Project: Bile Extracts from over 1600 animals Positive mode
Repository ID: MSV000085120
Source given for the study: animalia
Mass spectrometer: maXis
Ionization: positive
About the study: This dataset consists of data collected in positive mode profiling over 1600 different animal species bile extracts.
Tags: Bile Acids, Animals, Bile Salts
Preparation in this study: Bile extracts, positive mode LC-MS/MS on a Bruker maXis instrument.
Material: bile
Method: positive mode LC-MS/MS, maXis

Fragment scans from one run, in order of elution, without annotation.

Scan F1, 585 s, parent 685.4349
[685.435,100]

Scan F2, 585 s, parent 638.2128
[159.967,6]
[200.950,5]
[226.946,26]
[243.079,5]
[243.133,20]
[244.140,9]
[578.362,6]
[620.415,6]
[621.396,6]
[621.442,6]
[635.274,7]
[635.449,100]
[636.363,7]
[636.454,47]

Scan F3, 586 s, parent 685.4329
[685.433,100]

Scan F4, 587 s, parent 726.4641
[685.433,100]
[686.437,44]
[687.441,11]
[688.445,2]
[726.460,1]

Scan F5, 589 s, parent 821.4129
[200.953,8]
[216.928,5]
[226.954,11]
[264.259,8]
[270.981,7]
[282.278,11]
[638.561,10]
[638.610,9]
[639.596,6]
[656.627,9]
[685.431,100]
[686.433,68]
[687.441,21]
[703.420,7]

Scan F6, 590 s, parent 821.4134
[132.979,8]
[165.015,7]
[216.920,13]
[226.962,10]
[282.272,11]
[602.590,8]
[638.601,17]
[639.561,8]
[639.610,13]
[656.621,8]
[685.311,9]
[685.436,100]
[686.431,62]
[687.431,19]

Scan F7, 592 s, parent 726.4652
[588.531,12]
[589.535,4]
[590.536,2]
[685.238,2]
[685.435,100]
[686.439,49]
[687.445,11]
[688.440,1]
[726.462,2]

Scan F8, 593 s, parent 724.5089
[588.397,1]
[588.534,17]
[589.451,2]
[589.538,10]
[590.554,1]
[607.399,1]
[685.185,2]
[685.216,2]
[685.436,100]
[686.290,1]
[686.437,31]
[687.434,4]
[703.455,1]

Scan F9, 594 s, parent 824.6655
[135.005,7]
[216.917,5]
[226.956,11]
[280.888,4]
[348.891,4]
[350.782,5]
[362.923,7]
[588.534,15]
[589.537,8]
[639.507,5]
[685.422,22]
[686.441,10]
[687.441,7]
[824.659,100]

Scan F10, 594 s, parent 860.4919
[134.993,5]
[158.963,48]
[198.130,17]
[199.127,8]
[216.922,10]
[226.951,100]
[294.942,7]
[314.997,5]
[588.536,16]
[589.516,7]
[589.556,9]
[590.536,5]
[792.644,8]
[793.657,5]

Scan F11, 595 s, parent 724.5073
[216.922,1]
[226.952,2]
[551.340,1]
[588.391,1]
[588.429,1]
[588.535,16]
[589.534,7]
[685.218,1]
[685.434,100]
[686.308,3]
[686.437,33]
[687.380,2]
[687.454,4]
[703.444,2]

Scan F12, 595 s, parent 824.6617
[146.973,7]
[216.925,10]
[226.944,17]
[270.974,7]
[352.890,7]
[588.497,7]
[588.534,14]
[628.601,8]
[685.418,18]
[686.359,12]
[686.417,11]
[687.469,7]
[822.644,25]
[824.659,100]

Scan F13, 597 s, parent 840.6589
[135.001,9]
[158.963,15]
[162.065,5]
[200.955,21]
[226.950,100]
[236.948,6]
[294.942,10]
[362.930,24]
[430.851,6]
[430.912,15]
[442.802,6]
[660.619,6]
[804.822,6]
[838.558,7]

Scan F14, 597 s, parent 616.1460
[167.057,45]
[200.950,30]
[216.921,32]
[239.089,45]
[300.065,32]
[301.056,50]
[302.067,30]
[303.003,28]
[356.064,36]
[357.072,39]
[358.066,39]
[359.072,28]
[421.991,26]
[616.140,100]

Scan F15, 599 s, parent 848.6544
[158.963,5]
[200.945,4]
[216.920,7]
[226.938,10]
[244.937,3]
[265.071,3]
[468.107,3]
[484.335,4]
[508.979,3]
[509.289,3]
[588.575,3]
[848.661,100]

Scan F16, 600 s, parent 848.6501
[102.044,3]
[158.967,3]
[189.111,3]
[216.908,6]
[216.930,7]
[218.916,8]
[226.946,14]
[270.985,7]
[314.980,3]
[352.891,4]
[420.862,3]
[722.548,3]
[848.658,100]

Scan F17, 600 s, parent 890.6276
[158.962,5]
[216.917,7]
[226.953,7]
[270.970,3]
[686.438,4]
[822.454,4]
[822.640,100]
[823.521,8]
[823.642,50]
[824.432,3]
[824.652,26]
[825.644,6]
[844.617,6]
[845.580,4]

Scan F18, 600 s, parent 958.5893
[158.963,13]
[164.923,6]
[226.947,17]
[326.064,14]
[327.055,6]
[796.537,4]
[822.485,8]
[822.643,100]
[823.642,49]
[824.616,12]
[824.671,15]
[825.660,8]
[838.544,5]
[958.584,5]

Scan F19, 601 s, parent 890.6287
[135.001,4]
[158.959,3]
[164.918,4]
[216.916,3]
[226.942,5]
[326.056,3]
[822.469,7]
[822.635,100]
[823.643,51]
[824.459,5]
[824.531,4]
[824.658,17]
[825.655,4]
[845.608,3]

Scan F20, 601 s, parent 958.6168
[216.921,6]
[226.957,8]
[290.034,7]
[299.178,5]
[326.065,16]
[796.536,6]
[822.637,100]
[823.491,7]
[823.546,10]
[823.641,64]
[824.526,6]
[824.653,27]
[825.669,6]
[838.547,5]

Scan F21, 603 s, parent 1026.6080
[226.953,14]
[243.934,7]
[797.520,7]
[822.523,7]
[822.640,100]
[823.457,6]
[823.516,7]
[823.638,67]
[824.503,6]
[824.617,13]
[824.661,24]
[844.551,8]
[844.617,12]
[845.625,9]

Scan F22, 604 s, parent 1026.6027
[135.006,5]
[158.966,7]
[226.954,14]
[294.933,6]
[455.182,5]
[506.303,7]
[822.512,14]
[822.635,100]
[823.563,13]
[823.653,56]
[824.645,20]
[825.676,6]
[844.612,20]
[845.648,6]

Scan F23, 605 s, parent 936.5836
[206.016,29]
[226.949,30]
[228.080,9]
[290.025,24]
[291.041,8]
[307.300,12]
[308.055,20]
[326.018,8]
[326.058,100]
[327.065,18]
[362.931,9]
[430.917,8]
[637.567,7]
[936.592,19]

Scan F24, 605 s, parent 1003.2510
[226.952,23]
[270.981,7]
[294.922,7]
[299.056,12]
[355.054,12]
[357.062,12]
[359.032,8]
[360.029,11]
[361.024,8]
[362.856,6]
[372.092,6]
[373.093,6]
[375.078,6]
[1003.240,100]

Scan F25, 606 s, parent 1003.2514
[223.062,4]
[226.947,6]
[299.052,9]
[300.063,6]
[355.064,19]
[356.072,10]
[357.066,12]
[359.033,5]
[371.101,8]
[373.081,6]
[429.082,6]
[430.095,6]
[431.086,5]
[1003.241,100]

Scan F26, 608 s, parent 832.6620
[134.991,5]
[158.967,11]
[160.042,5]
[200.942,5]
[216.919,8]
[226.815,5]
[226.954,27]
[282.274,7]
[286.000,5]
[298.029,5]
[652.614,10]
[653.630,11]
[764.549,5]
[832.669,100]

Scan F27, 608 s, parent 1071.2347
[226.954,24]
[467.101,34]
[507.091,44]
[508.096,18]
[541.113,100]
[542.080,18]
[542.125,27]
[543.129,14]
[615.148,32]
[616.156,17]
[1003.262,43]
[1004.255,39]
[1005.239,27]
[1006.257,13]

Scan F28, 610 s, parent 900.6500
[158.962,13]
[200.949,7]
[226.952,30]
[264.059,11]
[270.949,6]
[270.981,9]
[294.940,7]
[352.903,7]
[362.913,10]
[430.915,9]
[832.669,100]
[833.461,6]
[833.666,63]
[834.684,23]

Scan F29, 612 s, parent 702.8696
[107.968,5]
[158.963,38]
[158.997,5]
[217.005,4]
[226.881,6]
[226.953,100]
[226.991,8]
[227.951,8]
[294.933,8]
[336.924,4]
[362.919,9]
[390.899,4]
[632.562,8]

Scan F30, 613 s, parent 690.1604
[167.053,10]
[216.925,11]
[225.044,15]
[226.951,11]
[227.038,10]
[240.092,23]
[241.090,15]
[359.031,13]
[360.024,17]
[361.023,25]
[362.028,18]
[431.088,9]
[687.449,9]
[690.161,100]

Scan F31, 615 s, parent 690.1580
[167.055,12]
[225.041,17]
[226.950,21]
[239.096,11]
[241.095,13]
[300.065,11]
[359.018,14]
[360.030,14]
[361.023,27]
[362.029,17]
[363.016,16]
[686.408,11]
[686.446,15]
[690.159,100]

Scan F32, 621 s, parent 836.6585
[158.963,19]
[184.075,6]
[226.948,75]
[294.915,9]
[294.942,22]
[362.891,9]
[362.927,21]
[430.906,13]
[657.582,11]
[658.597,5]
[832.656,16]
[833.658,16]
[834.661,13]
[836.660,100]

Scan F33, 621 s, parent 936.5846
[200.954,8]
[206.020,12]
[226.949,47]
[228.082,6]
[290.030,23]
[294.946,7]
[307.991,7]
[308.048,19]
[326.061,100]
[327.065,11]
[532.907,6]
[596.962,6]
[731.488,10]
[732.503,6]

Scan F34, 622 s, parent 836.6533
[158.971,6]
[226.951,65]
[227.937,4]
[227.954,5]
[294.940,10]
[362.919,11]
[363.927,5]
[430.922,7]
[652.620,4]
[657.570,7]
[832.642,5]
[833.599,5]
[833.681,7]
[836.661,100]

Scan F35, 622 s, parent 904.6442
[158.965,12]
[216.921,9]
[226.951,74]
[270.981,9]
[294.937,20]
[362.884,10]
[362.921,24]
[430.908,21]
[833.666,8]
[836.515,12]
[836.661,100]
[837.597,12]
[837.664,64]
[838.667,27]

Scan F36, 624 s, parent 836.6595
[135.001,4]
[158.962,11]
[226.951,43]
[227.954,3]
[294.940,6]
[362.923,10]
[430.924,6]
[657.579,5]
[832.656,3]
[833.622,3]
[833.688,2]
[834.610,2]
[834.671,4]
[836.662,100]

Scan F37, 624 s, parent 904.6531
[134.981,5]
[158.964,10]
[226.949,63]
[228.086,5]
[270.978,6]
[294.938,8]
[362.923,14]
[430.912,17]
[498.909,6]
[836.490,6]
[836.656,100]
[837.660,45]
[838.672,31]
[839.653,7]

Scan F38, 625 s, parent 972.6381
[158.963,9]
[226.954,75]
[294.936,9]
[315.003,6]
[362.928,16]
[430.919,17]
[832.655,6]
[836.455,5]
[836.510,9]
[836.660,100]
[837.668,42]
[838.527,6]
[838.646,17]
[839.662,6]

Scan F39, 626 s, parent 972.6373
[158.967,10]
[226.954,29]
[294.923,5]
[362.928,9]
[430.905,10]
[498.902,4]
[836.484,8]
[836.659,100]
[837.453,4]
[837.516,5]
[837.669,44]
[838.551,7]
[838.673,18]
[839.672,7]

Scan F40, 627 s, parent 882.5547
[135.008,9]
[158.965,41]
[200.957,7]
[226.951,100]
[270.974,24]
[362.925,9]
[472.925,7]
[474.936,10]
[544.268,7]
[678.507,7]
[678.592,12]
[678.843,7]
[679.602,15]
[879.596,9]

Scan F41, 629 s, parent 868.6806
[126.019,5]
[135.001,4]
[158.970,7]
[216.926,5]
[226.950,63]
[294.928,5]
[336.932,4]
[362.929,11]
[392.848,4]
[430.901,5]
[528.768,5]
[528.855,5]
[865.645,4]
[868.686,100]

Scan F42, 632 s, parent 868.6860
[134.021,2]
[134.980,3]
[146.974,4]
[158.965,4]
[200.955,5]
[206.899,2]
[216.920,3]
[226.953,22]
[334.970,2]
[352.895,2]
[362.930,5]
[430.913,4]
[596.966,3]
[868.683,100]

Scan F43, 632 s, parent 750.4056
[134.999,8]
[226.954,14]
[270.976,7]
[544.268,6]
[616.494,9]
[616.564,17]
[617.569,8]
[678.617,6]
[693.329,7]
[709.258,9]
[709.383,100]
[710.381,58]
[711.380,58]
[712.373,22]

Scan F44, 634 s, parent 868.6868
[158.964,2]
[213.015,2]
[226.950,14]
[243.984,1]
[328.219,2]
[362.918,4]
[392.887,2]
[430.900,2]
[868.687,100]

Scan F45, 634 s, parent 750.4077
[200.954,5]
[216.916,8]
[270.989,10]
[616.476,8]
[616.562,49]
[617.497,6]
[617.566,16]
[695.351,5]
[709.297,18]
[709.379,100]
[710.383,63]
[711.380,61]
[712.385,19]
[713.315,7]

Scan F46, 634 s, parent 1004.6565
[158.955,5]
[220.101,5]
[226.949,43]
[270.945,7]
[430.925,8]
[498.916,7]
[664.839,5]
[772.531,5]
[838.664,9]
[868.535,10]
[868.681,100]
[869.577,15]
[869.690,48]
[870.694,18]

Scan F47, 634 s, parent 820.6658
[158.931,6]
[158.966,48]
[226.956,52]
[227.965,6]
[236.985,7]
[264.053,6]
[411.908,7]
[430.855,6]
[463.167,6]
[483.001,7]
[545.250,6]
[616.584,7]
[617.572,13]
[820.660,100]

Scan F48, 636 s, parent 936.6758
[158.963,11]
[206.021,10]
[226.954,22]
[270.972,9]
[290.039,18]
[309.057,8]
[326.008,8]
[326.057,48]
[362.918,12]
[868.682,100]
[869.539,8]
[869.597,14]
[869.690,70]
[870.685,19]

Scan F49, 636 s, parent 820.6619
[135.001,7]
[158.940,10]
[158.962,22]
[226.914,7]
[226.951,41]
[342.870,5]
[352.906,5]
[463.208,6]
[484.337,5]
[515.895,5]
[616.553,10]
[617.596,6]
[619.576,6]
[820.664,100]

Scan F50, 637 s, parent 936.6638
[158.968,7]
[205.992,5]
[206.021,15]
[226.946,21]
[290.037,13]
[308.048,9]
[326.060,34]
[327.063,8]
[362.918,6]
[430.917,7]
[868.681,100]
[869.688,43]
[870.613,9]
[870.700,13]

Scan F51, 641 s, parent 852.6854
[117.076,7]
[177.051,6]
[226.952,21]
[243.924,5]
[244.977,6]
[353.267,5]
[446.907,5]
[472.983,6]
[850.648,12]
[852.680,100]

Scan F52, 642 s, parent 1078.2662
[158.960,4]
[226.951,10]
[299.065,6]
[300.058,4]
[301.059,5]
[355.069,14]
[356.066,9]
[359.026,7]
[360.022,8]
[371.095,10]
[429.086,4]
[521.131,4]
[869.660,5]
[1078.264,100]

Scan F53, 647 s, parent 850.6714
[135.003,6]
[200.952,5]
[204.004,4]
[216.903,3]
[226.951,9]
[244.973,3]
[262.991,3]
[362.912,4]
[413.274,4]
[576.547,3]
[667.641,3]
[685.663,4]
[847.644,4]
[850.673,100]

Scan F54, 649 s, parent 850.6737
[156.973,2]
[226.953,3]
[243.908,1]
[376.968,1]
[512.308,1]
[647.502,1]
[667.579,1]
[850.676,100]

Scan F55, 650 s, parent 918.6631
[119.086,4]
[134.998,6]
[158.965,7]
[216.914,5]
[226.908,4]
[226.949,19]
[294.924,4]
[613.509,6]
[850.451,7]
[850.526,9]
[850.670,100]
[851.555,10]
[851.667,49]
[852.684,24]

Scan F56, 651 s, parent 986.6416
[158.964,6]
[216.911,4]
[226.954,8]
[270.976,6]
[362.904,5]
[578.964,4]
[850.519,9]
[850.587,17]
[850.673,100]
[851.674,57]
[852.601,9]
[852.672,23]
[853.693,5]
[984.557,4]

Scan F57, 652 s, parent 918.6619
[135.096,2]
[226.948,8]
[294.935,3]
[328.029,2]
[737.030,2]
[850.502,6]
[850.668,100]
[851.479,3]
[851.680,51]
[852.684,23]
[853.655,7]
[872.644,4]
[873.649,4]
[874.651,3]

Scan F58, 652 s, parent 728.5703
[226.951,8]
[660.327,5]
[660.401,5]
[660.581,100]
[661.579,48]
[662.599,45]
[663.565,17]
[663.585,18]
[663.631,11]
[664.606,6]
[682.565,9]
[685.360,7]
[685.433,31]
[686.448,12]

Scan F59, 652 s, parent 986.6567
[158.960,8]
[216.920,7]
[226.952,14]
[312.927,5]
[362.915,5]
[379.916,4]
[498.912,5]
[850.675,100]
[851.523,9]
[851.573,14]
[851.679,73]
[852.550,6]
[852.682,21]
[853.682,8]

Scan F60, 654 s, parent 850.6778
[135.005,1]
[216.921,1]
[226.955,2]
[243.928,1]
[484.322,2]
[581.432,1]
[599.438,1]
[688.612,1]
[850.674,100]

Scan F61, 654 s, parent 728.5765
[226.961,6]
[344.245,4]
[660.328,4]
[660.365,5]
[660.592,100]
[661.589,47]
[662.341,4]
[662.483,5]
[662.607,61]
[663.610,23]
[685.393,13]
[685.440,19]
[686.413,5]
[686.450,6]

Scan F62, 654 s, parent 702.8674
[158.962,37]
[159.964,6]
[226.950,100]
[228.957,3]
[231.097,4]
[294.940,4]
[298.014,4]
[340.984,4]
[362.935,11]
[430.930,5]
[431.910,4]
[475.343,4]

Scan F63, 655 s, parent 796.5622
[135.011,5]
[226.953,13]
[459.244,8]
[660.440,6]
[660.591,100]
[661.320,6]
[661.446,6]
[661.502,5]
[661.590,39]
[662.487,6]
[662.596,53]
[663.524,5]
[663.608,16]
[664.639,4]

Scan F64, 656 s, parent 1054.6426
[158.970,6]
[226.950,22]
[329.014,5]
[506.308,6]
[696.703,5]
[850.465,6]
[850.549,11]
[850.580,16]
[850.674,100]
[851.582,7]
[851.680,55]
[852.661,16]
[872.595,11]
[873.644,13]

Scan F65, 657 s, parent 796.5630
[158.962,8]
[226.942,8]
[660.323,7]
[660.427,8]
[660.449,11]
[660.588,100]
[661.468,7]
[661.525,12]
[661.592,44]
[662.392,5]
[662.466,8]
[662.516,9]
[662.604,62]
[663.604,22]

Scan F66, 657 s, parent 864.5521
[158.965,100]
[180.103,6]
[226.949,72]
[319.312,5]
[459.137,5]
[660.561,17]
[661.592,15]
[662.595,6]
[663.619,5]

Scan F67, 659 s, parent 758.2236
[167.056,66]
[216.920,23]
[225.039,41]
[239.092,59]
[299.055,100]
[300.056,38]
[301.059,33]
[344.974,22]
[355.066,48]
[359.029,80]
[360.026,22]
[415.038,45]
[416.032,19]
[692.615,19]

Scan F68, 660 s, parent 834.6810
[158.963,27]
[184.075,10]
[226.954,68]
[270.978,14]
[294.941,9]
[362.886,7]
[362.920,21]
[385.011,6]
[425.001,6]
[430.913,14]
[498.888,6]
[778.540,6]
[832.598,6]
[834.684,100]

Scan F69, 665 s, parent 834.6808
[158.968,12]
[226.953,46]
[270.978,4]
[294.925,4]
[294.952,5]
[362.857,3]
[362.916,16]
[430.913,4]
[834.681,100]

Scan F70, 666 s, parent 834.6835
[134.999,9]
[139.048,4]
[158.964,12]
[184.073,3]
[226.953,62]
[270.978,9]
[273.958,3]
[280.938,4]
[347.991,3]
[362.852,4]
[362.930,9]
[430.896,7]
[831.589,4]
[834.679,100]

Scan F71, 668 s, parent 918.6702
[134.999,8]
[226.950,16]
[493.295,9]
[613.383,11]
[681.460,9]
[850.489,10]
[850.602,18]
[850.681,100]
[851.565,10]
[851.679,60]
[852.683,25]
[872.657,8]
[899.659,9]
[901.654,9]

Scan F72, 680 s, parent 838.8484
[158.962,15]
[162.051,6]
[226.951,100]
[270.978,4]
[294.943,14]
[362.856,4]
[362.924,25]
[430.925,6]
[566.880,8]
[706.649,20]
[834.670,4]
[835.633,5]
[835.670,6]
[836.695,8]

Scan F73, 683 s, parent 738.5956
[158.938,7]
[158.959,18]
[163.994,5]
[226.948,21]
[270.984,7]
[294.934,5]
[315.041,6]
[670.605,100]
[671.510,8]
[671.611,39]
[672.577,13]
[672.622,21]
[674.600,32]

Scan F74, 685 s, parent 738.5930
[226.889,3]
[226.945,10]
[258.962,4]
[265.960,3]
[670.456,5]
[670.605,100]
[671.529,8]
[671.604,45]
[672.616,7]
[673.640,3]
[674.476,5]
[674.607,23]
[692.510,4]
[735.497,5]

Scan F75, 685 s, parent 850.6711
[196.980,5]
[226.941,16]
[264.054,6]
[270.978,10]
[306.907,6]
[329.259,5]
[362.938,8]
[850.669,100]

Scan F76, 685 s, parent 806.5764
[200.971,6]
[226.930,7]
[226.948,9]
[469.275,4]
[532.987,4]
[670.356,5]
[670.480,11]
[670.605,100]
[671.491,6]
[671.611,38]
[672.605,16]
[674.607,37]
[675.551,5]
[675.602,6]

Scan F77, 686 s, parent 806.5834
[226.917,7]
[226.954,17]
[294.932,4]
[306.899,4]
[607.490,4]
[670.606,100]
[671.502,5]
[671.605,46]
[672.599,9]
[674.311,5]
[674.453,6]
[674.608,22]
[675.609,8]
[804.567,4]

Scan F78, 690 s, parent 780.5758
[135.000,6]
[158.948,6]
[188.015,4]
[226.946,8]
[262.945,4]
[514.413,4]
[644.431,5]
[644.596,100]
[645.534,10]
[645.594,57]
[646.595,18]
[708.659,7]

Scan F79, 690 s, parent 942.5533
[131.092,5]
[158.962,26]
[226.913,6]
[226.952,100]
[228.957,5]
[290.017,5]
[290.046,7]
[294.940,12]
[321.096,5]
[326.064,14]
[362.917,8]
[670.511,5]
[670.603,9]
[706.621,5]

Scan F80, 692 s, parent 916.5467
[152.072,3]
[158.963,33]
[226.951,100]
[228.959,5]
[257.132,4]
[294.941,13]
[613.562,3]
[644.595,14]
[645.609,4]
[692.131,3]
[850.593,7]
[850.684,16]
[851.683,8]
[852.686,4]

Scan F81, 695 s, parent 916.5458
[135.004,6]
[158.962,37]
[226.891,7]
[226.948,100]
[227.939,5]
[270.972,5]
[294.931,9]
[326.067,7]
[644.592,16]
[645.547,6]
[850.601,6]
[850.654,11]
[851.673,8]
[852.674,8]

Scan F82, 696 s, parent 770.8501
[158.964,27]
[226.880,3]
[226.950,100]
[227.946,5]
[292.959,6]
[294.932,11]
[362.926,15]
[430.915,8]
[498.899,3]
[706.620,13]
[707.648,4]

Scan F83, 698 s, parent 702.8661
[158.962,33]
[162.050,3]
[200.954,3]
[226.882,2]
[226.953,100]
[227.953,5]
[228.954,2]
[294.937,10]
[295.943,4]
[298.021,2]
[298.963,2]
[344.055,2]
[362.928,10]
[498.905,2]

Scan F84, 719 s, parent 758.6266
[153.049,5]
[184.075,8]
[200.939,6]
[226.949,25]
[430.923,5]
[688.539,15]
[688.630,86]
[689.469,6]
[689.625,55]
[690.551,14]
[690.634,100]
[691.592,20]
[691.637,42]
[692.641,19]

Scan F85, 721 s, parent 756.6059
[226.942,8]
[275.189,4]
[688.492,5]
[688.616,75]
[689.545,7]
[689.621,40]
[690.532,15]
[690.639,100]
[691.576,7]
[691.634,33]
[692.650,6]

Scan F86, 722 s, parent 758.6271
[158.958,6]
[184.072,8]
[218.915,5]
[226.952,14]
[284.911,6]
[688.461,5]
[688.631,75]
[689.536,6]
[689.623,55]
[690.638,100]
[691.561,9]
[691.640,49]
[692.643,16]
[693.652,7]

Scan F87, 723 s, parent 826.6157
[167.056,5]
[175.039,6]
[226.955,24]
[264.057,5]
[352.887,8]
[362.938,6]
[468.875,5]
[688.546,19]
[688.632,63]
[689.624,42]
[690.526,12]
[690.636,100]
[691.647,47]
[692.637,14]

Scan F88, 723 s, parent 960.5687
[158.963,33]
[226.951,100]
[294.941,14]
[326.059,9]
[362.928,6]
[372.903,6]
[416.983,5]
[556.862,6]
[688.565,5]
[688.625,5]
[691.596,5]
[839.541,5]
[896.694,5]
[958.547,8]

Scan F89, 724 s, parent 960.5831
[158.964,46]
[226.902,7]
[226.953,100]
[270.980,7]
[290.044,12]
[294.941,9]
[326.061,11]
[688.633,8]
[690.639,9]
[691.644,6]
[796.493,5]
[896.712,5]
[958.576,8]
[960.588,9]

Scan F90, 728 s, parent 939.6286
[158.965,6]
[164.010,5]
[206.018,16]
[226.947,26]
[228.088,7]
[290.038,35]
[308.047,25]
[326.060,100]
[327.070,11]
[362.928,8]
[637.559,6]
[733.502,7]
[936.605,7]
[939.631,6]

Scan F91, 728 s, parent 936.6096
[158.967,6]
[164.004,5]
[200.959,6]
[206.020,12]
[226.951,29]
[228.079,7]
[290.043,52]
[291.047,5]
[308.047,19]
[326.060,100]
[327.061,7]
[362.925,8]
[731.470,8]
[733.507,11]
